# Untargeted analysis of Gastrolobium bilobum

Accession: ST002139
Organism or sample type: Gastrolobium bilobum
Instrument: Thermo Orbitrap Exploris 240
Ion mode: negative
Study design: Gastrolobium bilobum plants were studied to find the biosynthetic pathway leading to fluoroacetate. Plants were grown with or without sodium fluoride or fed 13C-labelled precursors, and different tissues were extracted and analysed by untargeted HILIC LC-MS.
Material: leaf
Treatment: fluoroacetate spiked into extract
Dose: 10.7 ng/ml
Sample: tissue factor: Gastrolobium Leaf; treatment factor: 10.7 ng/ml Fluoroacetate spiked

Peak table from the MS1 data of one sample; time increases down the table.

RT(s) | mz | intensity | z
63 | 332.9495 | 8.5e4 | -
63 | 166.9962 | 5.6e5 | -
63 | 176.8173 | 3.9e5 | -
63 | 83.0138 | 3.7e5 | -
63 | 182.9702 | 3.5e5 | -
63 | 415.0130 | 2.7e5 | -
63 | 489.1792 | 1.5e5 | -
63 | 669.1308 | 3.8e5 | -
63 | 73.0295 | 2.7e5 | -
63 | 189.0041 | 1.8e5 | -
63 | 226.7610 | 1.6e5 | -
64 | 174.0169 | 3.3e5 | -
64 | 410.0212 | 2.6e5 | -
64 | 221.0190 | 1.6e5 | -
64 | 337.0778 | 2.2e5 | -
64 | 238.0091 | 1.9e5 | -
64 | 405.0061 | 1.7e5 | -
64 | 190.0357 | 3.2e5 | -
64 | 101.0244 | 3.0e5 | -
64 | 272.0260 | 2.6e5 | -
64 | 554.9965 | 2.3e5 | -
64 | 357.0049 | 1.8e5 | -
64 | 371.0652 | 1.8e5 | -
64 | 375.0155 | 1.4e5 | -
64 | 368.0438 | 1.1e5 | -
64 | 180.8129 | 3.6e5 | -
64 | 425.0029 | 1.8e5 | -
64 | 381.0307 | 1.5e5 | -
64 | 80.9169 | 3.4e5 | -
64 | 144.0020 | 2.7e5 | -
64 | 291.9468 | 1.7e5 | -
64 | 175.0134 | 3.8e5 | -
64 | 356.0128 | 2.6e5 | -
64 | 130.0227 | 3.6e5 | -
64 | 147.0299 | 3.2e5 | -
65 | 150.0561 | 2.3e5 | -
65 | 115.0037 | 1.8e5 | -
65 | 386.0728 | 5.1e5 | -
65 | 353.1089 | 1.6e5 | -
65 | 478.1073 | 3.3e5 | -
65 | 113.9908 | 1.3e5 | -
65 | 382.0627 | 1.9e5 | -
65 | 386.0563 | 1.0e5 | -
65 | 93.0206 | 1.8e5 | -
65 | 322.1143 | 1.0e5 | -
66 | 336.9991 | 2.9e5 | -
66 | 163.0248 | 1.5e5 | -
66 | 234.8323 | 1.2e5 | -
66 | 68.9958 | 8.1e4 | -
66 | 291.0351 | 1.2e5 | -
66 | 317.0881 | 8.6e4 | -
66 | 177.0405 | 2.5e5 | -
66 | 368.0624 | 1.0e5 | -
66 | 223.0459 | 5.3e5 | -
66 | 364.0523 | 3.6e5 | -
66 | 339.1046 | 1.6e5 | -
66 | 351.0569 | 1.1e5 | -
66 | 159.0299 | 9.0e4 | -
66 | 288.0057 | 1.4e5 | -
66 | 86.0327 | 5.3e4 | -
66 | 66.0098 | 9.7e4 | -
66 | 102.0196 | 7.5e4 | -
67 | 296.9815 | 1.4e5 | -
67 | 304.0286 | 9.9e4 | -
67 | 211.0936 | 7.8e4 | -
67 | 213.0167 | 1.0e5 | -
67 | 281.0514 | 2.6e5 | -
67 | 240.0361 | 1.6e5 | -
67 | 551.2710 | 2.7e5 | 1
67 | 253.9929 | 8.8e4 | -
67 | 228.0837 | 7.6e4 | -
67 | 395.1555 | 5.5e4 | -
67 | 434.0941 | 2.2e5 | -
67 | 227.0111 | 8.9e4 | -
67 | 335.9420 | 5.5e4 | -
67 | 173.0456 | 1.1e5 | -
67 | 142.9954 | 5.5e4 | -
67 | 134.0472 | 5.4e4 | -
67 | 59.0134 | 4.9e4 | -
68 | 433.2079 | 3.1e5 | -
68 | 280.0311 | 1.9e5 | -
68 | 307.9347 | 1.4e5 | -
68 | 227.0539 | 9.5e4 | -
68 | 63.5042 | 6.1e4 | -
68 | 450.1979 | 2.1e5 | -
68 | 242.0670 | 1.8e5 | -
68 | 369.0860 | 8.6e4 | -
68 | 289.9241 | 6.8e4 | -
68 | 335.0622 | 4.8e4 | -
68 | 254.0290 | 1.8e5 | -
68 | 568.2608 | 1.6e5 | -
68 | 311.1686 | 8.6e4 | -
68 | 287.1500 | 7.4e4 | -
68 | 227.0078 | 6.4e4 | -
68 | 311.1350 | 6.1e4 | -
68 | 308.9557 | 5.9e4 | -
68 | 145.9236 | 5.8e4 | -
68 | 325.0777 | 5.6e4 | -
68 | 288.9491 | 5.6e4 | -
68 | 245.0069 | 1.1e5 | -
